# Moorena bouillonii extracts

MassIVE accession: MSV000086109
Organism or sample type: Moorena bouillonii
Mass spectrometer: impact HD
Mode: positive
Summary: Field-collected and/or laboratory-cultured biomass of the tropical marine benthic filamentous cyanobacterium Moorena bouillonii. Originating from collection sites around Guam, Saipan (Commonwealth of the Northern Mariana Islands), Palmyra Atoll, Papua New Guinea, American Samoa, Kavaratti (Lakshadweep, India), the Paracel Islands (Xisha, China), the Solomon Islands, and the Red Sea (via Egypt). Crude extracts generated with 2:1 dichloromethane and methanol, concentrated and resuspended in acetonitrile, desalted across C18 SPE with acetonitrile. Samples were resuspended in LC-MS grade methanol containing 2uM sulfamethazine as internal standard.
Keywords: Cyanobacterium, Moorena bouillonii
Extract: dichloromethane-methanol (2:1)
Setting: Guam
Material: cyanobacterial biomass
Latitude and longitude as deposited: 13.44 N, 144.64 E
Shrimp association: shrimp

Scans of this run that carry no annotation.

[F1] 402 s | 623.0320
m/z (Th)  Rel. Int. (%)
289.9307  5
331.9446  8
351.9517  6
393.9644  16
413.9714  11
415.9663  9
455.9830  15
457.9784  4
475.9898  17
477.9853  29
540.0038  79
541.0062  9
558.0151  24
623.0320  100

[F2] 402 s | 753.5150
m/z (Th)  Rel. Int. (%)
237.2051  2
243.0705  2
311.2470  10
312.2504  2
495.2897  62
496.2938  17
497.3034  12
498.3092  3
750.5229  12
751.2142  3
751.5277  4
753.5143  100

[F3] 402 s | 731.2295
m/z (Th)  Rel. Int. (%)
311.2478  57
313.2620  15
651.1978  38
652.1999  17
653.1954  38
654.1996  16
679.1942  24
681.1912  20
711.2189  98
712.2210  44
713.2180  100
714.2208  42
729.2294  18
731.2282  19

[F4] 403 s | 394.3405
m/z (Th)  Rel. Int. (%)
134.0718  15
135.0754  1
322.2433  3
323.2506  3
324.2544  1
394.3405  100

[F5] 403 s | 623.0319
m/z (Th)  Rel. Int. (%)
289.9314  5
331.9440  10
351.9513  6
393.9653  18
413.9708  11
415.9661  12
455.9821  16
457.9788  4
475.9897  18
477.9851  30
540.0041  81
541.0069  9
558.0156  26
623.0316  100

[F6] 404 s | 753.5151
m/z (Th)  Rel. Int. (%)
243.0706  2
311.2484  15
312.2513  3
313.2613  2
394.3422  1
495.2902  47
496.2929  12
497.3051  21
498.3099  4
499.3109  1
750.5232  9
751.2143  3
751.5257  3
753.5156  100

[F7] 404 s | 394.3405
m/z (Th)  Rel. Int. (%)
134.0719  15
135.0754  1
322.2435  2
323.2510  3
324.2539  1
394.3406  100

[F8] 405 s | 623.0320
m/z (Th)  Rel. Int. (%)
289.9318  6
331.9447  9
351.9512  7
393.9641  17
413.9710  11
415.9673  12
455.9839  14
457.9776  5
475.9902  17
477.9848  31
540.0046  81
541.0093  10
558.0154  26
623.0319  100

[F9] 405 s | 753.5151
m/z (Th)  Rel. Int. (%)
237.2061  2
243.0698  1
311.2472  30
312.2502  4
495.2900  53
496.2935  15
497.3044  15
498.3074  5
499.3091  1
577.4828  1
750.5278  5
751.2142  4
751.5250  3
753.5148  100

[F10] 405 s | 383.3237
m/z (Th)  Rel. Int. (%)
69.0365  18
81.0392  9
97.0353  83
98.0382  9
109.0370  100
110.0415  9
111.0888  38
123.0543  15
159.0949  13
298.3003  58
299.3028  59
380.3803  16
381.3883  14
383.3232  60

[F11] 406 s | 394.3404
m/z (Th)  Rel. Int. (%)
134.0718  15
135.0753  2
322.2434  3
323.2505  4
324.2542  1
394.3405  100

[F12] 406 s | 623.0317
m/z (Th)  Rel. Int. (%)
289.9314  5
331.9447  9
351.9511  8
393.9641  18
413.9709  12
415.9663  9
455.9836  17
457.9805  5
475.9896  19
477.9863  32
540.0043  85
541.0063  9
558.0153  27
623.0318  100

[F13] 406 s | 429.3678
m/z (Th)  Rel. Int. (%)
135.0570  4
137.0712  4
149.0732  13
163.0901  17
165.0695  100
166.0733  10
175.0919  5
177.0709  19
177.1077  4
191.0876  17
205.1051  16
219.1214  7
233.1379  5
429.3668  14

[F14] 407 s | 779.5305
m/z (Th)  Rel. Int. (%)
223.0471  6
284.9985  4
299.0514  8
311.2486  5
355.0612  18
356.0624  7
357.0624  4
359.0203  5
371.0937  6
429.0844  4
495.2898  66
496.2939  17
497.2975  4
779.5308  100

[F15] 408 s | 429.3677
m/z (Th)  Rel. Int. (%)
137.0717  7
149.0732  12
163.0901  16
165.0698  100
166.0731  10
175.0910  6
177.0707  17
177.1075  3
191.0875  15
201.1086  3
205.1045  16
219.1215  8
233.1377  4
429.3667  11

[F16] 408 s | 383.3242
m/z (Th)  Rel. Int. (%)
69.0362  27
97.0353  82
107.0577  8
109.0366  100
109.0740  7
111.0893  25
123.0544  9
145.0770  10
161.1098  7
298.2970  24
299.3028  15
380.3841  8
381.3813  7
383.3236  41

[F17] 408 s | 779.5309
m/z (Th)  Rel. Int. (%)
223.0481  7
284.9971  5
299.0508  11
311.2477  4
355.0620  23
356.0625  10
357.0587  5
359.0192  10
360.0208  4
371.0930  7
429.0833  5
495.2896  66
496.2934  16
779.5313  100

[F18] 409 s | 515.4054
m/z (Th)  Rel. Int. (%)
95.0551  4
123.0883  4
133.0761  4
181.0634  4
193.1020  100
194.1047  11
235.0803  14
237.0939  17
238.0974  6
256.2499  4
285.2301  6
447.3888  6
513.2698  5
513.3870  10

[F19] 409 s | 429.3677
m/z (Th)  Rel. Int. (%)
135.0563  4
137.0721  5
149.0734  13
163.0901  19
165.0697  100
166.0737  10
175.0918  6
177.0710  18
191.0876  16
201.1090  4
205.1046  16
219.1212  9
233.1376  5
429.3674  11

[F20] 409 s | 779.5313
m/z (Th)  Rel. Int. (%)
223.0465  8
284.9973  6
299.0508  12
300.0508  4
311.2479  4
355.0612  24
356.0618  9
357.0591  8
359.0199  9
371.0931  8
429.0849  5
495.2898  58
496.2941  17
779.5309  100

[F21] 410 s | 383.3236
m/z (Th)  Rel. Int. (%)
69.0362  11
81.0377  10
97.0356  70
105.0429  11
109.0372  100
109.0734  14
111.0897  14
147.0960  9
149.1092  12
209.0621  10
271.1931  12
380.3837  23
381.3849  12
383.3246  44

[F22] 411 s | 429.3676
m/z (Th)  Rel. Int. (%)
135.0558  4
137.0720  7
149.0732  15
163.0903  16
165.0697  100
166.0731  12
175.0915  5
177.0705  21
191.0874  16
201.1085  4
205.1044  15
219.1209  8
233.1386  3
429.3676  12

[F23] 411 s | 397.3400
m/z (Th)  Rel. Int. (%)
97.0349  34
107.0579  6
109.0368  60
110.0398  8
123.0536  7
133.0768  8
134.0725  25
135.0744  7
147.0940  7
161.1102  7
364.3112  9
394.3400  69
395.3441  100
397.3410  24

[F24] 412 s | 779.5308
m/z (Th)  Rel. Int. (%)
223.0501  8
281.0395  5
299.0492  11
355.0624  23
356.0615  12
357.0627  6
359.0188  6
371.0966  5
429.0867  5
495.2899  66
496.2929  16
776.5978  5
777.5082  7
779.5283  100

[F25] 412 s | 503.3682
m/z (Th)  Rel. Int. (%)
191.0851  100
192.0893  12
209.0966  3
223.1149  4
500.4726  3
501.3877  5
503.3645  7

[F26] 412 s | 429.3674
m/z (Th)  Rel. Int. (%)
135.0559  5
137.0727  6
149.0733  13
163.0903  20
165.0696  100
166.0724  13
175.0910  8
177.0708  21
187.0922  4
191.0878  18
201.1088  5
205.1047  19
219.1215  7
429.3679  10

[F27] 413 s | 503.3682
m/z (Th)  Rel. Int. (%)
105.0409  2
109.0742  2
159.0943  2
191.0858  100
192.0873  11
223.1143  2
255.1071  2
295.1433  2
500.4685  2
500.5121  2
501.3662  5
501.4317  3
503.3659  7

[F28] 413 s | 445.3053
m/z (Th)  Rel. Int. (%)
81.0376  23
93.0401  11
95.0562  19
107.0580  11
121.0767  15
135.0948  13
137.1086  13
148.9997  100
149.1111  22
163.1280  12
187.0549  38
209.0769  11
211.0956  14
443.3401  31

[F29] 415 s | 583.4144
m/z (Th)  Rel. Int. (%)
119.0592  6
121.0746  6
145.0776  8
157.0798  5
159.0952  6
165.1067  11
169.0802  5
171.0962  5
173.1114  7
187.1279  5
205.1411  8
237.0635  100
238.0652  18
239.0629  13

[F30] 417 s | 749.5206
m/z (Th)  Rel. Int. (%)
119.0620  1
121.0750  4
171.0957  2
311.2493  4
312.2489  2
495.2897  21
496.2983  5
497.2952  3
579.3597  1
746.4816  2
746.5981  3
747.4863  4
747.5391  7
749.5184  100
